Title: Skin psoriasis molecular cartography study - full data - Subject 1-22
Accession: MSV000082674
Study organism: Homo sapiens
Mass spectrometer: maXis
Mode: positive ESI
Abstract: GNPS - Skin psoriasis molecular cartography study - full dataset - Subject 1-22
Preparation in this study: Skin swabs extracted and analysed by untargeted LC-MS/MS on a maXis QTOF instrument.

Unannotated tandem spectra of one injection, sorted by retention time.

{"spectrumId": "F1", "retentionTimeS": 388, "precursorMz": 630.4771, "msms": {"85.106": 0.11,"89.061": 0.12,"98.136": 0.16,"117.090": 0.12,"118.084": 0.10,"133.088": 0.12,"177.107": 0.11,"191.112": 0.12,"201.171": 0.11,"207.138": 0.13,"221.144": 0.11,"232.135": 0.13,"242.216": 0.10,"243.239": 0.13,"244.054": 0.11,"253.153": 0.11,"255.179": 0.10,"284.327": 0.18,"285.089": 0.12,"301.218": 0.11,"307.102": 0.13,"381.311": 0.12,"383.207": 0.17,"397.250": 0.11,"418.104": 0.10,"419.284": 0.10,"434.368": 0.11,"456.312": 0.10,"505.273": 0.12,"516.927": 0.10,"609.330": 0.10,"613.451": 0.19,"614.452": 0.16,"615.453": 0.16,"625.911": 0.10,"630.480": 1.00}}

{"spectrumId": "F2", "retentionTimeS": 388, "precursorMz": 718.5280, "msms": {"89.057": 0.19,"97.099": 0.27,"107.046": 0.15,"113.133": 0.14,"133.088": 0.20,"157.125": 0.15,"179.060": 0.16,"190.116": 0.14,"199.103": 0.16,"199.134": 0.18,"221.144": 0.14,"227.078": 0.14,"282.280": 0.15,"284.330": 0.46,"287.262": 0.15,"331.233": 0.14,"339.197": 0.15,"348.419": 0.14,"350.895": 0.14,"368.738": 0.20,"400.816": 0.15,"401.258": 0.14,"435.282": 0.15,"454.352": 0.14,"455.376": 0.23,"459.285": 0.15,"465.299": 0.20,"485.282": 0.14,"586.085": 0.16,"683.346": 0.15,"683.412": 0.16,"701.518": 0.22,"715.416": 0.14,"716.406": 0.17,"716.449": 0.16,"718.529": 1.00}}

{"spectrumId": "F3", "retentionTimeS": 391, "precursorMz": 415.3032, "msms": {"89.068": 0.04,"113.062": 0.05,"120.957": 0.05,"121.102": 0.04,"131.999": 0.05,"136.918": 0.05,"141.019": 0.07,"143.090": 0.06,"159.040": 0.04,"183.148": 0.05,"187.024": 0.11,"197.017": 0.03,"204.185": 0.04,"215.018": 0.07,"222.105": 0.04,"227.200": 0.04,"231.037": 0.04,"235.085": 0.04,"256.170": 0.03,"263.121": 0.04,"271.074": 0.04,"271.228": 0.05,"320.692": 0.05,"327.142": 0.07,"333.284": 0.04,"335.688": 0.04,"338.220": 0.05,"345.150": 0.04,"348.200": 0.03,"355.161": 0.04,"357.111": 0.03,"396.329": 0.04,"401.223": 0.11,"413.192": 0.08,"413.310": 0.03,"415.303": 1.00}}

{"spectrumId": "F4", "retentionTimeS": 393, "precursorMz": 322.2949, "msms": {"85.062": 0.25,"89.061": 0.41,"99.078": 0.37,"133.086": 0.37,"133.107": 0.38,"151.098": 1.00,"193.160": 0.25,"206.961": 0.34,"224.035": 0.18,"226.183": 0.20,"233.045": 0.28,"233.233": 0.28,"234.142": 0.23,"270.286": 0.30,"278.220": 0.22,"290.177": 0.43,"292.909": 0.27,"299.167": 0.35,"304.942": 0.32,"305.250": 0.25,"305.273": 0.41,"306.269": 0.45,"306.906": 0.11,"307.206": 0.47,"311.191": 0.29,"314.165": 0.22,"320.223": 0.24,"320.283": 0.26}}

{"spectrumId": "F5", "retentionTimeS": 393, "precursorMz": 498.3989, "msms": {"81.071": 0.98,"89.059": 0.50,"102.066": 0.54,"125.096": 0.47,"140.067": 0.50,"143.073": 1.00,"184.074": 0.68,"189.128": 0.59,"189.166": 0.40,"201.134": 0.40,"201.165": 0.44,"205.129": 0.44,"209.117": 0.56,"221.142": 0.52,"227.128": 0.43,"227.203": 0.53,"228.128": 0.42,"237.218": 0.49,"238.134": 0.41,"238.156": 0.55,"279.249": 0.49,"300.208": 0.52,"301.211": 0.44,"341.161": 0.48,"345.217": 0.52,"361.766": 0.46,"370.278": 0.41,"375.190": 0.54,"395.326": 0.43,"477.005": 0.48,"480.363": 0.43,"481.309": 0.60,"481.371": 0.53,"482.308": 0.41,"490.304": 0.50,"495.371": 0.44}}

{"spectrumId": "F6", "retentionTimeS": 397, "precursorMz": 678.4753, "msms": {"109.106": 0.23,"151.147": 0.28,"169.083": 0.24,"172.129": 0.21,"177.119": 0.42,"183.069": 0.24,"184.069": 0.22,"189.123": 0.21,"200.143": 0.32,"209.137": 0.23,"210.156": 0.22,"217.150": 0.21,"229.156": 0.26,"259.135": 0.21,"279.242": 0.45,"284.338": 0.29,"287.181": 0.21,"291.231": 0.36,"296.250": 0.22,"308.154": 0.26,"309.153": 0.23,"316.219": 0.24,"332.225": 0.22,"339.237": 0.24,"365.150": 0.23,"379.147": 0.21,"379.298": 0.23,"391.258": 0.24,"395.291": 0.24,"427.382": 0.24,"474.360": 0.23,"487.302": 0.21,"599.433": 0.24,"654.162": 0.22,"661.452": 0.35,"678.483": 1.00}}

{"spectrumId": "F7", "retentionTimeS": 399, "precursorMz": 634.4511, "msms": {"83.051": 0.16,"118.090": 0.15,"123.087": 0.15,"125.096": 0.16,"127.112": 0.14,"149.099": 0.16,"159.908": 0.16,"169.122": 0.14,"171.061": 0.14,"177.110": 0.16,"184.074": 0.14,"187.110": 0.14,"193.126": 0.15,"215.974": 0.14,"223.140": 0.14,"230.219": 0.13,"235.130": 0.16,"247.204": 0.21,"254.138": 0.13,"261.219": 0.14,"291.232": 0.27,"292.247": 0.20,"294.169": 0.16,"296.173": 0.14,"403.183": 0.14,"409.257": 0.15,"488.290": 0.14,"506.355": 0.13,"511.355": 0.14,"601.450": 0.15,"617.424": 0.33,"618.363": 0.14,"631.408": 0.19,"631.957": 0.19,"632.272": 0.14,"634.449": 1.00}}

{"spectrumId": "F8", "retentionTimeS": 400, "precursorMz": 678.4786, "msms": {"89.063": 0.39,"91.066": 0.23,"127.150": 0.21,"133.091": 0.27,"135.077": 0.19,"139.109": 0.20,"149.099": 0.24,"169.086": 0.19,"173.130": 0.20,"177.112": 0.21,"184.072": 0.27,"207.139": 0.18,"215.145": 0.23,"218.106": 0.18,"221.132": 0.20,"237.166": 0.21,"244.169": 0.20,"277.150": 0.22,"299.155": 0.18,"341.205": 0.23,"349.281": 0.18,"361.274": 0.26,"381.287": 0.18,"391.348": 0.20,"416.232": 0.19,"463.174": 0.18,"467.338": 0.19,"493.315": 0.24,"497.820": 0.20,"519.356": 0.23,"645.423": 0.19,"646.431": 0.19,"661.486": 0.23,"676.457": 0.18,"676.929": 0.19,"678.484": 1.00}}

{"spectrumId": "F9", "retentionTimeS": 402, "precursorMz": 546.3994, "msms": {"85.108": 0.34,"93.071": 0.33,"117.090": 0.38,"127.112": 0.34,"130.051": 0.36,"133.084": 0.77,"141.088": 0.38,"147.120": 0.33,"159.946": 0.34,"166.096": 0.36,"188.107": 0.32,"189.117": 0.35,"189.167": 0.32,"191.181": 0.42,"192.188": 0.36,"195.146": 0.34,"211.128": 0.36,"215.125": 0.41,"228.136": 0.35,"247.212": 0.58,"288.182": 0.34,"323.258": 0.37,"331.678": 0.33,"357.261": 0.33,"392.320": 0.34,"399.177": 0.33,"426.836": 0.53,"433.316": 0.41,"491.158": 0.34,"509.814": 0.39,"511.364": 0.50,"513.360": 0.33,"525.326": 0.37,"529.367": 0.79,"530.371": 0.53,"546.394": 1.00}}

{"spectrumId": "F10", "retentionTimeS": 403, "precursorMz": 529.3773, "msms": {"91.055": 0.52,"97.097": 0.53,"133.081": 0.95,"151.110": 0.63,"167.103": 0.56,"176.151": 0.53,"177.120": 0.58,"189.118": 0.54,"189.170": 0.66,"200.151": 0.53,"213.106": 0.63,"230.002": 0.66,"235.070": 0.67,"243.154": 0.57,"252.167": 0.59,"254.138": 0.67,"289.162": 0.62,"293.202": 0.53,"295.251": 0.61,"298.162": 0.56,"309.191": 0.52,"341.226": 0.61,"359.259": 0.65,"360.240": 0.61,"360.266": 0.70,"374.286": 0.59,"436.218": 0.65,"437.278": 0.53,"464.831": 0.52,"495.326": 0.55,"509.317": 0.81,"509.356": 0.77,"509.401": 0.53,"509.819": 0.53,"520.864": 0.61,"523.345": 1.00}}

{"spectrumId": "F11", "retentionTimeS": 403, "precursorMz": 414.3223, "msms": {"87.042": 0.27,"101.072": 0.30,"109.102": 0.36,"121.065": 0.24,"133.063": 0.33,"133.086": 0.18,"140.974": 0.22,"159.115": 0.26,"165.091": 0.23,"173.137": 0.27,"175.157": 0.23,"187.115": 0.23,"206.126": 0.19,"256.173": 0.24,"257.135": 0.28,"262.042": 0.22,"265.089": 0.19,"271.157": 0.43,"273.222": 0.19,"275.112": 0.26,"283.025": 0.19,"283.270": 0.17,"291.232": 0.22,"300.277": 0.25,"311.286": 0.24,"345.240": 0.19,"354.168": 0.19,"377.268": 0.29,"378.315": 0.20,"395.354": 0.20,"397.299": 1.00,"398.298": 0.19,"399.320": 0.17,"407.197": 0.19,"412.303": 0.21,"414.319": 0.44}}

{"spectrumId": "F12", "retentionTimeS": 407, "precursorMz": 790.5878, "msms": {"87.050": 0.20,"111.119": 0.17,"113.132": 0.18,"117.094": 0.18,"139.050": 0.21,"141.099": 0.24,"177.117": 0.33,"177.131": 0.18,"189.128": 0.17,"205.106": 0.19,"213.126": 0.38,"239.146": 0.18,"245.099": 0.18,"247.217": 0.21,"250.180": 0.19,"277.223": 0.20,"283.213": 0.17,"286.195": 0.19,"341.184": 0.19,"353.217": 0.19,"359.151": 0.17,"385.205": 0.19,"386.722": 0.26,"389.279": 0.24,"395.188": 0.20,"411.259": 0.19,"412.251": 0.28,"415.256": 0.20,"421.305": 0.21,"425.301": 0.19,"472.289": 0.21,"488.260": 0.19,"601.299": 0.18,"774.600": 0.20,"788.438": 0.19,"790.585": 1.00}}

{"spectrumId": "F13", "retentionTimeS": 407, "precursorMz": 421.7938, "msms": {"85.031": 0.60,"89.057": 0.97,"97.103": 0.91,"116.071": 0.78,"129.053": 0.59,"133.090": 0.66,"144.083": 0.67,"163.071": 0.66,"177.110": 0.65,"180.083": 0.59,"182.094": 0.95,"189.120": 0.59,"215.128": 0.74,"240.229": 0.56,"258.249": 0.78,"265.241": 0.64,"279.226": 0.63,"294.207": 0.60,"305.307": 0.66,"318.191": 0.71,"329.197": 0.57,"340.214": 0.60,"355.217": 0.72,"371.258": 0.67,"375.302": 0.67,"385.284": 0.62,"392.257": 0.81,"402.752": 0.78,"403.335": 0.56,"407.350": 0.56,"411.803": 0.64,"413.779": 0.59,"413.839": 0.65,"419.275": 1.00,"420.241": 0.57,"420.286": 0.84}}

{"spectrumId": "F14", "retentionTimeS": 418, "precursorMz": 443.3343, "msms": {"95.086": 0.04,"109.077": 0.04,"109.098": 0.04,"121.042": 0.05,"135.084": 0.05,"143.085": 0.04,"163.114": 0.05,"164.154": 0.04,"173.093": 0.04,"189.163": 0.06,"212.135": 0.04,"212.891": 0.05,"221.155": 0.05,"223.099": 0.05,"232.211": 0.05,"241.153": 0.04,"245.226": 0.06,"255.242": 0.04,"271.205": 0.06,"285.217": 0.04,"298.282": 0.04,"334.196": 0.05,"342.106": 0.04,"344.172": 0.04,"365.321": 0.05,"367.326": 0.05,"367.368": 0.04,"388.188": 0.04,"389.172": 0.06,"397.344": 0.04,"409.300": 0.05,"424.289": 0.05,"435.869": 0.04,"441.262": 0.04,"441.312": 0.05,"443.334": 1.00}}

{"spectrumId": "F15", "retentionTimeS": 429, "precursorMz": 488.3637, "msms": {"97.101": 0.08,"121.097": 0.07,"155.100": 0.07,"159.116": 0.08,"165.126": 0.09,"175.155": 0.07,"177.128": 0.09,"187.007": 0.09,"188.150": 0.08,"191.071": 0.09,"200.807": 0.07,"213.167": 0.08,"219.014": 0.07,"223.131": 0.07,"226.183": 0.11,"241.190": 0.08,"259.246": 0.07,"282.113": 0.08,"284.985": 0.08,"285.187": 0.07,"305.167": 0.08,"308.256": 0.08,"344.416": 0.11,"371.131": 0.08,"386.807": 0.08,"397.202": 0.07,"408.268": 0.09,"425.346": 0.08,"428.274": 0.07,"452.349": 0.08,"455.356": 0.08,"460.354": 0.07,"471.373": 0.09,"485.299": 0.08,"486.177": 0.08,"488.363": 1.00}}

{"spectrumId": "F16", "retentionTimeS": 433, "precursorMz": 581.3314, "msms": {"163.110": 0.12,"177.112": 0.16,"183.107": 0.11,"191.142": 0.10,"197.128": 0.08,"205.123": 0.08,"233.084": 0.11,"235.104": 0.14,"237.123": 0.09,"239.104": 0.11,"249.231": 0.09,"254.274": 0.10,"257.231": 0.11,"261.135": 0.11,"265.170": 0.11,"307.168": 0.09,"327.021": 0.08,"327.107": 0.08,"337.102": 0.09,"378.954": 0.09,"399.388": 0.11,"403.039": 0.08,"416.366": 0.09,"453.208": 0.08,"477.227": 0.08,"480.398": 0.08,"501.317": 0.10,"501.379": 1.00,"502.380": 0.37,"549.366": 0.11,"567.409": 0.10,"572.815": 0.09,"578.364": 0.08,"579.374": 0.08,"579.384": 0.11,"579.405": 0.11}}

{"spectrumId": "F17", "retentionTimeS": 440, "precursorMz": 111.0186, "msms": {"82.022": 1.00,"96.011": 0.91,"99.014": 0.86,"100.008": 0.81,"106.012": 0.88,"108.955": 0.81}}

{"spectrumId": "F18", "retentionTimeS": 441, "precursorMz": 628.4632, "msms": {"81.074": 0.86,"89.059": 0.50,"95.051": 0.51,"125.100": 0.57,"140.112": 0.63,"169.195": 0.57,"175.110": 0.60,"203.141": 0.47,"211.094": 0.59,"215.177": 0.56,"223.152": 0.50,"230.165": 0.60,"245.227": 0.52,"247.167": 0.47,"268.843": 0.49,"279.156": 0.59,"298.275": 0.58,"325.212": 0.50,"330.326": 0.57,"339.259": 0.59,"347.214": 0.56,"348.308": 0.50,"359.211": 0.53,"404.254": 0.75,"411.363": 0.60,"424.215": 0.63,"441.325": 0.78,"447.395": 0.51,"449.340": 0.54,"471.343": 0.57,"561.854": 0.55,"575.435": 0.49,"609.369": 0.51,"610.441": 0.48,"626.320": 0.63,"628.461": 1.00}}

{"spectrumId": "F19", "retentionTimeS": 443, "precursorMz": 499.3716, "msms": {"89.062": 0.65,"91.057": 0.46,"115.107": 0.69,"133.083": 0.45,"133.098": 0.62,"134.088": 0.47,"135.116": 0.54,"144.076": 0.47,"158.972": 0.53,"166.092": 0.80,"173.132": 0.47,"177.109": 0.60,"208.138": 0.60,"219.123": 0.54,"234.239": 0.45,"261.032": 0.44,"298.176": 0.56,"321.283": 0.56,"326.298": 0.52,"327.755": 0.43,"328.259": 0.60,"330.246": 0.59,"348.326": 0.47,"353.252": 0.44,"381.221": 0.46,"384.730": 0.49,"395.233": 0.94,"409.354": 0.46,"421.231": 0.45,"479.418": 0.47,"483.326": 0.62,"491.387": 0.69,"493.334": 0.45,"493.844": 0.58,"494.331": 0.45,"497.368": 1.00}}

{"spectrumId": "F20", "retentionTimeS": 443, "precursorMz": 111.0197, "msms": {"88.021": 1.00,"97.030": 0.75,"98.006": 0.81,"99.016": 0.91,"99.873": 0.16}}

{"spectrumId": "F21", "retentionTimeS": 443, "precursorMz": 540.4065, "msms": {"133.081": 0.25,"153.089": 0.24,"161.082": 0.17,"179.100": 0.20,"187.132": 0.21,"190.988": 0.22,"197.066": 0.33,"205.103": 0.18,"209.117": 0.22,"212.094": 0.20,"223.176": 0.18,"229.083": 0.23,"239.163": 0.22,"262.142": 0.19,"293.083": 0.18,"298.241": 0.19,"298.285": 0.17,"317.932": 0.26,"329.246": 0.20,"370.082": 0.20,"371.729": 0.17,"379.287": 0.25,"383.721": 0.18,"403.307": 0.27,"428.850": 0.18,"451.314": 0.22,"481.304": 0.18,"496.397": 0.21,"498.384": 0.25,"505.362": 0.18,"505.412": 0.23,"512.061": 0.19,"523.376": 0.17,"537.349": 0.19,"538.366": 0.25,"540.410": 1.00}}

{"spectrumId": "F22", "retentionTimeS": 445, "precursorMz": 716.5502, "msms": {"107.083": 0.41,"133.085": 0.66,"149.094": 0.33,"171.101": 0.34,"173.155": 0.49,"174.167": 0.48,"187.102": 0.37,"208.129": 0.43,"227.131": 0.43,"233.081": 0.33,"247.170": 0.36,"279.239": 0.47,"354.270": 0.48,"399.098": 0.49,"408.233": 0.37,"410.360": 0.40,"416.223": 0.36,"431.329": 0.33,"441.382": 0.41,"447.225": 0.39,"462.328": 0.43,"469.351": 0.41,"473.287": 0.34,"477.353": 0.41,"482.282": 0.39,"503.316": 0.82,"509.342": 0.34,"529.381": 0.37,"560.512": 0.40,"592.363": 0.43,"625.348": 0.55,"683.574": 0.35,"698.462": 0.40,"700.508": 0.46,"713.521": 0.52,"716.540": 1.00}}

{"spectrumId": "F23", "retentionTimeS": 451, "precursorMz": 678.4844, "msms": {"121.029": 0.02,"151.111": 0.03,"155.116": 0.04,"159.127": 0.03,"176.122": 0.03,"197.106": 0.02,"199.092": 0.02,"216.126": 0.03,"219.126": 0.03,"234.148": 0.04,"281.246": 0.03,"283.262": 0.03,"287.148": 0.03,"315.015": 0.02,"319.238": 0.03,"324.291": 0.02,"337.103": 0.04,"345.683": 0.03,"380.217": 0.02,"389.408": 0.02,"393.266": 0.03,"409.318": 0.02,"422.751": 0.03,"493.320": 0.02,"494.354": 0.02,"520.409": 0.02,"602.548": 0.03,"626.910": 0.02,"641.437": 0.02,"662.473": 0.02,"675.536": 0.05,"676.033": 0.03,"676.417": 0.03,"676.542": 0.06,"676.737": 0.02,"678.484": 1.00}}

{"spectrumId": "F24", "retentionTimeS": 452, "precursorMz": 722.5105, "msms": {"98.024": 0.70,"124.117": 0.62,"127.038": 0.75,"136.974": 0.70,"179.140": 0.71,"183.105": 0.62,"222.117": 0.80,"225.165": 0.66,"251.165": 0.71,"275.135": 0.84,"291.221": 0.70,"299.061": 1.00,"309.269": 0.65,"312.276": 0.62,"351.253": 0.84,"381.253": 0.63,"383.301": 0.63,"385.300": 0.72,"394.322": 0.62,"399.337": 0.77,"412.336": 0.87,"417.365": 0.97,"423.246": 0.70,"425.228": 0.81,"435.451": 0.85,"470.416": 0.81,"522.261": 0.70,"605.362": 0.63,"625.284": 0.67,"652.451": 0.81,"653.385": 0.72,"676.411": 0.71,"719.484": 0.66,"720.446": 0.71,"720.487": 0.84,"720.789": 0.70}}

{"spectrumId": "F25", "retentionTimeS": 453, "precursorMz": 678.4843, "msms": {"98.101": 0.27,"111.004": 0.28,"163.117": 0.33,"166.101": 0.37,"171.116": 0.25,"174.070": 0.32,"189.114": 0.27,"191.151": 0.33,"221.138": 0.31,"227.129": 0.29,"231.052": 0.26,"250.088": 0.28,"263.134": 0.30,"275.798": 0.30,"311.293": 0.48,"320.145": 0.29,"373.298": 0.27,"373.358": 0.26,"377.276": 0.29,"389.283": 0.26,"394.327": 0.33,"417.231": 0.30,"435.324": 0.32,"436.341": 0.30,"447.219": 0.26,"459.417": 0.31,"460.150": 0.30,"497.386": 0.25,"513.394": 0.28,"606.473": 0.27,"663.424": 0.30,"675.449": 0.26,"676.407": 0.31,"676.470": 0.38,"676.722": 0.26,"678.477": 1.00}}

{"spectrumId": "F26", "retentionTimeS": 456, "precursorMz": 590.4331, "msms": {"95.051": 0.45,"105.074": 0.38,"116.071": 0.38,"159.122": 0.43,"175.110": 0.38,"189.165": 0.46,"194.175": 0.38,"197.134": 0.51,"234.126": 0.39,"247.167": 0.46,"259.212": 0.36,"273.179": 0.38,"289.189": 0.46,"293.046": 0.38,"311.288": 0.36,"314.246": 0.47,"357.145": 0.42,"393.345": 0.72,"404.006": 0.45,"410.393": 0.43,"412.384": 0.38,"419.182": 0.36,"420.380": 0.47,"422.837": 0.49,"454.212": 0.38,"493.399": 0.36,"509.245": 0.40,"510.425": 0.51,"511.448": 0.46,"560.347": 0.38,"562.354": 0.39,"569.407": 0.40,"574.301": 0.53,"574.439": 0.36,"586.475": 0.38,"590.427": 1.00}}

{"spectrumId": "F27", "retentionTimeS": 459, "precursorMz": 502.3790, "msms": {"95.086": 0.32,"111.080": 0.17,"117.069": 0.21,"118.088": 0.19,"127.114": 0.31,"151.077": 0.21,"165.099": 0.25,"209.160": 0.26,"223.096": 0.23,"245.130": 0.26,"247.160": 0.20,"248.174": 0.30,"265.176": 0.21,"283.263": 0.22,"284.262": 0.49,"297.236": 0.25,"303.195": 0.18,"322.204": 0.24,"355.355": 0.19,"373.213": 0.18,"381.221": 0.31,"383.223": 0.19,"397.337": 0.19,"398.245": 0.19,"429.287": 0.25,"431.295": 0.18,"439.338": 0.19,"467.390": 0.22,"469.372": 0.23,"471.296": 0.21,"485.382": 0.22,"492.327": 0.19,"493.421": 0.18,"499.378": 0.18,"500.417": 0.19,"502.379": 1.00}}

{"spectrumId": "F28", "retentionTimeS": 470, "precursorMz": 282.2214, "msms": {"134.097": 0.07,"172.831": 0.12,"210.129": 0.07,"211.133": 0.20,"212.138": 0.04,"242.251": 0.07,"282.222": 1.00}}

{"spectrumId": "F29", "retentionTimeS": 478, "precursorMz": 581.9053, "msms": {"89.061": 0.16,"97.103": 0.17,"102.064": 0.15,"133.086": 0.49,"137.135": 0.18,"144.076": 0.15,"177.108": 0.15,"177.126": 0.19,"197.223": 0.19,"199.129": 0.19,"212.161": 0.19,"221.147": 0.19,"225.259": 0.28,"239.132": 0.15,"245.931": 0.16,"254.148": 0.17,"267.226": 0.19,"322.236": 0.19,"341.295": 0.16,"385.793": 0.16,"407.209": 0.15,"413.289": 0.15,"419.300": 0.15,"423.307": 0.15,"461.760": 0.19,"462.268": 0.17,"522.961": 0.15,"545.362": 0.15,"557.340": 0.16,"560.324": 0.22,"570.920": 0.20,"571.420": 0.21,"573.393": 0.23,"573.889": 0.24,"579.410": 0.23,"581.910": 1.00}}

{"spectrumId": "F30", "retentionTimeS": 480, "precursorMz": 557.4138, "msms": {"104.042": 0.46,"133.088": 0.46,"144.079": 0.50,"164.119": 0.48,"169.109": 0.49,"173.135": 0.40,"177.113": 1.00,"182.992": 0.52,"183.064": 0.46,"210.116": 0.47,"232.132": 0.47,"235.168": 0.44,"235.796": 0.43,"276.160": 0.56,"279.030": 0.54,"283.164": 0.45,"298.166": 0.56,"313.280": 0.42,"314.277": 0.49,"338.012": 0.50,"341.093": 0.53,"342.780": 0.45,"344.250": 0.46,"399.321": 0.44,"439.246": 0.63,"459.294": 0.47,"480.420": 0.92,"524.821": 0.46,"536.296": 0.44,"539.391": 0.63,"540.373": 0.45,"549.391": 0.71,"551.380": 0.48,"551.884": 0.64,"553.072": 0.51,"557.415": 0.60}}

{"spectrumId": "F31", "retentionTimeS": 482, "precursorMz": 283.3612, "msms": {"93.103": 0.51,"95.117": 1.00,"97.136": 0.50,"107.124": 0.38,"109.143": 0.94,"110.141": 0.37,"111.120": 0.57,"113.135": 0.52,"115.119": 0.62,"123.158": 0.53,"126.142": 0.61,"129.136": 0.50,"133.153": 0.60,"135.133": 0.58,"139.164": 0.54,"140.165": 0.54,"149.187": 0.47,"152.196": 0.67,"153.179": 0.62,"155.194": 0.48,"157.177": 0.36,"164.213": 0.63,"167.200": 0.58,"171.199": 0.37,"181.214": 0.50,"185.221": 0.36,"195.239": 0.50,"199.235": 0.46,"214.264": 0.38,"217.002": 0.34,"223.280": 0.40,"254.299": 0.46,"259.749": 0.73,"260.105": 0.35,"266.331": 0.38}}

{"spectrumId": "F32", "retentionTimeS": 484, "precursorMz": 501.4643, "msms": {"93.083": 0.07,"95.102": 0.07,"97.118": 0.12,"99.063": 0.08,"107.104": 0.07,"123.100": 0.06,"125.118": 0.17,"126.121": 0.07,"151.098": 0.06,"151.176": 0.08,"171.131": 0.31,"189.145": 0.10,"190.146": 0.13,"208.134": 0.07,"221.188": 0.07,"227.167": 1.00,"228.168": 0.44,"239.274": 0.09,"243.165": 0.10,"244.037": 0.10,"245.180": 0.85,"245.244": 0.06,"246.184": 0.10,"257.294": 0.07,"258.290": 0.08,"287.244": 0.07,"313.329": 0.67,"314.333": 0.21,"315.333": 0.15,"368.324": 0.07,"444.877": 0.07,"445.439": 0.07,"481.435": 0.18,"483.452": 0.59,"484.453": 0.21,"485.459": 0.08}}

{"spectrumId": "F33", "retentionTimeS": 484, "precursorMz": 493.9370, "msms": {"89.076": 0.69,"115.093": 0.69,"133.114": 0.89,"141.117": 0.97,"157.127": 0.67,"173.186": 0.66,"177.139": 0.64,"183.133": 0.70,"209.156": 0.77,"210.158": 0.74,"230.189": 0.73,"235.169": 0.81,"237.201": 0.76,"254.185": 0.90,"300.232": 0.74,"314.332": 0.76,"322.306": 1.00,"371.298": 0.70,"380.340": 0.76,"385.183": 0.77,"397.865": 0.67,"455.435": 1.00,"456.488": 0.70,"457.802": 0.81,"469.312": 0.66,"469.353": 0.76,"470.454": 0.74,"475.443": 0.70,"478.478": 0.67,"482.086": 0.70,"482.933": 0.74,"485.391": 0.90,"486.926": 0.80,"487.373": 0.87,"491.457": 0.70,"492.434": 0.73}}

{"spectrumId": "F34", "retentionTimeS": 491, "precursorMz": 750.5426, "msms": {"126.110": 0.14,"133.091": 0.15,"148.086": 0.12,"149.136": 0.12,"173.132": 0.15,"188.145": 0.11,"205.078": 0.13,"207.107": 0.12,"218.165": 0.12,"229.159": 0.12,"281.186": 0.13,"349.196": 0.11,"391.183": 0.12,"392.092": 0.11,"400.084": 0.13,"403.212": 0.12,"421.387": 0.12,"429.374": 0.15,"437.303": 0.11,"477.244": 0.13,"497.244": 0.15,"507.430": 0.13,"564.421": 0.14,"573.363": 0.11,"584.426": 0.12,"615.149": 0.12,"641.811": 0.11,"656.527": 0.13,"660.422": 0.12,"707.449": 0.11,"714.484": 0.15,"747.536": 0.16,"748.516": 0.22,"748.577": 0.11,"748.776": 0.12,"750.539": 1.00}}

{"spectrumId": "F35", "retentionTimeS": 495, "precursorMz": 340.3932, "msms": {"81.069": 0.10,"98.981": 0.10,"111.119": 0.12,"123.120": 0.09,"149.136": 0.06,"160.119": 0.13,"184.892": 0.11,"185.011": 0.08,"199.036": 0.13,"201.109": 0.06,"221.031": 0.08,"223.129": 0.08,"253.907": 0.06,"276.076": 0.09,"313.264": 0.09,"338.791": 0.07,"340.395": 1.00}}

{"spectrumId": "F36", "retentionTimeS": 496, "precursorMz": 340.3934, "msms": {"109.100": 0.06,"115.036": 0.07,"141.092": 0.11,"149.135": 0.09,"210.098": 0.03,"270.698": 0.07,"276.241": 0.08,"287.093": 0.06,"287.275": 0.06,"292.940": 0.06,"295.152": 0.06,"298.141": 0.06,"302.185": 0.08,"316.357": 0.07,"322.311": 0.07,"327.154": 0.07,"338.121": 0.06,"340.396": 1.00}}

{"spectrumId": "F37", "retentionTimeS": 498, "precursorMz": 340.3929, "msms": {"108.037": 0.03,"184.884": 0.06,"185.880": 0.02,"189.215": 0.08,"298.350": 0.08,"308.304": 0.03,"309.177": 0.06,"310.314": 0.04,"328.651": 0.07,"328.842": 0.03,"329.776": 0.04,"338.249": 0.06,"338.340": 0.07,"338.369": 0.04,"340.394": 1.00}}

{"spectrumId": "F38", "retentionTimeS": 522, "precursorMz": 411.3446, "msms": {"95.049": 0.05,"107.089": 0.07,"118.112": 0.05,"119.082": 0.07,"130.860": 0.06,"132.843": 0.06,"149.133": 0.06,"159.125": 0.09,"175.116": 0.06,"175.173": 0.06,"185.125": 0.07,"191.187": 0.09,"205.197": 0.05,"233.227": 0.06,"241.107": 0.06,"242.235": 0.06,"253.100": 0.07,"298.351": 0.04,"301.143": 0.11,"301.191": 0.05,"301.229": 0.04,"302.140": 0.08,"316.223": 0.07,"319.153": 0.09,"330.167": 0.06,"342.004": 0.05,"350.378": 0.05,"352.405": 0.06,"355.333": 0.04,"366.409": 0.05,"379.392": 0.06,"394.396": 0.05,"396.423": 0.10,"396.470": 0.05,"409.336": 0.15,"411.345": 1.00}}

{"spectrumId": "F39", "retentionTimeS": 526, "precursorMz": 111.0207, "msms": {"88.002": 1.00}}

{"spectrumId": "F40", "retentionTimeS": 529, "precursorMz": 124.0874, "msms": {"97.119": 0.06,"124.087": 1.00}}
